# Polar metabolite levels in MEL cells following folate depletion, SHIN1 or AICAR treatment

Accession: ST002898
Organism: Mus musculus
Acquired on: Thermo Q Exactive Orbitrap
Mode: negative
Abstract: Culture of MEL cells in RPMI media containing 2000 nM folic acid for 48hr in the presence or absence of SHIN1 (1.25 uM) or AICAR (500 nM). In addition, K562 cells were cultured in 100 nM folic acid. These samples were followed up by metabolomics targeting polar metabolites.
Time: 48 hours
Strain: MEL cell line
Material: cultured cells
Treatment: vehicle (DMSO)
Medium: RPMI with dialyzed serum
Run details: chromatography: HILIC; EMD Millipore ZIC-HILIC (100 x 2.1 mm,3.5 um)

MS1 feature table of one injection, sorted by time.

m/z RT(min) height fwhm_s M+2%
90.971 19.19 1.5e5 10 -
400.868 19.19 1.2e5 6 -
294.903 19.19 1.1e5 33 -
416.841 19.19 9.1e4 7 -
268.924 19.19 7.7e4 46 -
74.994 19.34 7.0e4 84 -
90.971 19.37 1.5e5 19 -
94.993 19.42 6.0e5 21 -
75.009 19.42 1.7e5 19 -
95.980 19.42 1.4e5 10 -
105.019 19.44 3.1e5 13 -
96.977 19.44 9.3e4 24 -
95.980 19.57 1.4e5 16 -
94.993 19.59 5.8e5 9 -
105.019 19.62 2.7e5 9 -
96.977 19.69 9.0e4 12 -
90.971 19.76 1.5e5 13 -
105.019 19.81 2.9e5 9 -
146.966 19.86 2.1e5 48 -
105.019 19.89 3.2e5 19 -
89.024 19.89 1.9e5 54 -
75.009 19.89 1.8e5 30 -
95.980 19.89 1.3e5 15 -
99.009 19.89 1.3e5 22 -
96.977 19.99 9.6e4 25 -
74.994 19.99 7.7e4 13 -
120.972 20.01 2.1e5 6 -
90.971 20.01 1.7e5 19 -
94.993 20.11 6.5e5 22 -
75.009 20.24 1.7e5 15 -
94.993 20.34 6.7e5 6 -
116.928 20.34 2.0e5 87 -
105.019 20.39 3.1e5 18 -
120.972 20.41 2.4e5 24 -
94.993 20.44 7.1e5 6 -
95.980 20.44 1.5e5 18 -
96.977 20.44 9.1e4 20 -
94.993 20.54 7.2e5 9 -
90.971 20.54 1.5e5 23 -
105.019 20.66 3.1e5 26 -
94.993 20.81 7.5e5 14 -
75.009 20.81 1.8e5 11 -
89.024 20.84 1.8e5 14 -
99.009 20.84 1.3e5 53 -
